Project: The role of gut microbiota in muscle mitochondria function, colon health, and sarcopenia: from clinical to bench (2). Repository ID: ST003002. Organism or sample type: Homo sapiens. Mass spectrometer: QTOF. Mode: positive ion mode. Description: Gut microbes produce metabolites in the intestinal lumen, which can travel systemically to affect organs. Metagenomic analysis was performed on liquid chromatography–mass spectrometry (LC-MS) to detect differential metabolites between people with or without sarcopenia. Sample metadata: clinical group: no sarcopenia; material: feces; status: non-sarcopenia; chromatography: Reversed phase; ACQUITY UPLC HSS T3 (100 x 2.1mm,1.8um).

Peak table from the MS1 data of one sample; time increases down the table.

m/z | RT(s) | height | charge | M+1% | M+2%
74.932 | 787 | 3.8e2 | - | - | -
100.076 | 787 | 3.2e2 | - | - | -
234.889 | 792 | 3.9e2 | - | - | -
81.938 | 792 | 3.4e2 | - | - | -
218.924 | 792 | 4.5e2 | - | - | -
74.932 | 794 | 3.3e2 | - | - | -
131.974 | 796 | 3.0e2 | - | - | -
234.890 | 796 | 3.1e2 | - | - | -
158.944 | 797 | 3.1e2 | - | - | -
71.930 | 797 | 2.4e2 | - | - | -
100.957 | 799 | 4.2e2 | - | - | -
99.925 | 801 | 4.5e2 | - | - | -
126.999 | 801 | 2.9e2 | - | - | -
85.944 | 802 | 3.2e2 | - | - | -
131.974 | 804 | 3.1e2 | - | - | -
61.527 | 805 | 3.5e2 | - | - | -
56.966 | 807 | 2.9e2 | - | - | -
193.973 | 809 | 2.4e2 | - | - | -
259.939 | 809 | 2.9e2 | - | - | -
233.004 | 810 | 2.9e2 | - | - | -
371.942 | 810 | 2.5e2 | - | - | -
108.962 | 812 | 4.1e2 | - | - | -
158.019 | 812 | 2.8e2 | - | - | -
61.527 | 812 | 4.1e2 | - | - | -
100.957 | 813 | 4.8e2 | - | - | -
87.939 | 813 | 3.8e2 | - | - | -
148.976 | 816 | 2.8e2 | - | - | -
159.033 | 820 | 3.7e2 | - | - | -
81.071 | 820 | 3.9e2 | - | - | -
80.948 | 821 | 2.6e2 | - | - | -
130.966 | 822 | 4.2e2 | - | - | -
338.966 | 822 | 2.9e2 | - | - | -
131.974 | 824 | 4.2e2 | - | - | -
94.041 | 824 | 3.9e2 | - | - | -
91.015 | 826 | 3.5e2 | - | - | -
158.018 | 826 | 3.6e2 | - | - | -
170.983 | 826 | 2.4e2 | - | - | -
145.966 | 827 | 2.8e2 | - | - | -
81.938 | 828 | 2.9e2 | - | - | -
371.941 | 829 | 3.9e2 | - | - | -
217.038 | 829 | 3.7e2 | - | - | -
61.527 | 831 | 4.6e2 | - | - | -
183.953 | 831 | 3.0e2 | - | - | -
145.966 | 833 | 2.9e2 | - | - | -
234.889 | 834 | 3.2e2 | - | - | -
